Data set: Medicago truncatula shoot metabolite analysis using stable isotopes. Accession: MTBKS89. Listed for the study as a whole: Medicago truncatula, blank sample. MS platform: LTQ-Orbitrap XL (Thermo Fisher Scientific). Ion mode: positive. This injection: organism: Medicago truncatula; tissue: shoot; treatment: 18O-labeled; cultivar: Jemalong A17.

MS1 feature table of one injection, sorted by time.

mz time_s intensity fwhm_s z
656.313 2029 1.4e5 12 1
184.003 2036 1.2e5 200 -
1051.572 2041 6.9e5 12 1
1049.567 2041 3.6e5 14 1
1047.564 2041 1.1e5 12 1
287.141 2044 1.5e5 14 -
651.411 2048 4.3e5 9 1
489.358 2048 1.8e5 9 1
471.347 2048 1.6e5 9 1
668.437 2048 1.5e5 9 1
365.696 2048 1.2e5 9 2
484.276 2058 1.3e5 14 1
1137.572 2060 6.0e5 12 1
1135.568 2060 3.5e5 12 1
318.301 2065 4.8e5 9 1
320.305 2065 2.2e5 9 -
811.448 2069 1.4e5 9 1
133.061 2072 3.6e5 245 -
319.084 2076 2.3e5 12 1
317.079 2076 1.6e5 12 1
905.514 2076 1.3e5 12 1
658.329 2083 6.4e5 12 1
465.161 2083 2.5e5 12 1
663.284 2083 1.9e5 12 1
1031.532 2086 2.4e5 12 1
1057.523 2086 1.4e5 14 1
537.247 2086 1.3e5 14 2
737.412 2088 1.3e5 14 1
102.034 2090 3.6e5 82 -
634.344 2093 1.4e5 10 1
945.520 2095 5.7e5 12 1
941.512 2095 1.8e5 12 1
969.507 2095 1.2e5 12 1
803.482 2100 1.8e5 12 1
801.478 2100 1.2e5 12 1
303.100 2104 7.0e5 11 1
301.096 2104 3.6e5 11 1
1088.579 2109 1.2e5 16 1
1071.552 2109 1.1e5 16 1
199.133 2113 2.0e5 11 1
201.137 2113 1.9e5 14 1
181.122 2113 1.0e5 11 -
223.064 2122 2.3e5 16 -
635.274 2125 1.4e5 14 1
1123.593 2125 1.1e5 9 1
307.084 2127 3.9e5 12 1
305.079 2127 1.9e5 12 -
119.508 2130 3.8e5 8 -
1074.069 2132 4.9e5 13 -
1073.067 2132 1.8e5 13 -
1061.555 2137 1.4e5 12 1
119.620 2140 4.4e5 18 -
228.196 2140 4.1e5 20 1
119.731 2142 5.3e5 17 -
577.776 2145 6.7e5 34 2
1097.553 2145 6.2e5 33 1
119.286 2145 5.9e5 9 -
1093.544 2145 3.1e5 34 2
1091.541 2145 1.1e5 23 -
929.514 2147 4.3e5 11 1
119.397 2147 4.0e5 16 -
119.063 2147 2.0e5 16 -
557.263 2147 1.9e5 34 2
927.510 2147 1.8e5 11 1
255.159 2147 1.7e5 14 1
1092.542 2147 1.7e5 18 2
118.840 2147 1.1e5 16 -
576.774 2149 3.2e5 31 2
1075.621 2149 1.2e5 14 1
556.261 2149 1.1e5 31 2
1099.559 2151 2.4e5 31 1
1075.531 2151 1.2e5 16 1
522.356 2156 2.4e5 37 1
546.320 2156 1.7e5 14 1
650.440 2156 1.5e5 116 -
167.013 2158 3.4e5 255 1
102.034 2158 3.2e5 27 -
295.204 2158 1.0e5 11 -
1033.525 2176 1.5e5 11 1
266.233 2189 5.0e5 18 1
294.264 2189 2.8e5 17 1
358.165 2190 3.1e5 10 2
105.070 2190 1.3e5 5 -
677.375 2192 6.7e5 10 1
497.312 2192 4.0e5 10 1
659.365 2192 3.9e5 10 1
699.357 2192 3.9e5 10 1
353.269 2192 1.8e5 10 1
515.322 2192 1.5e5 10 1
425.137 2194 2.8e5 13 1
233.581 2195 5.4e5 13 2
165.076 2195 3.5e5 11 1
285.134 2195 2.9e5 9 1
105.070 2195 2.9e5 8 1
811.310 2195 2.6e5 9 1
267.123 2195 2.2e5 11 1
489.228 2195 2.1e5 8 1
406.154 2195 2.1e5 9 2
369.170 2195 2.0e5 9 1
281.102 2195 1.8e5 9 -
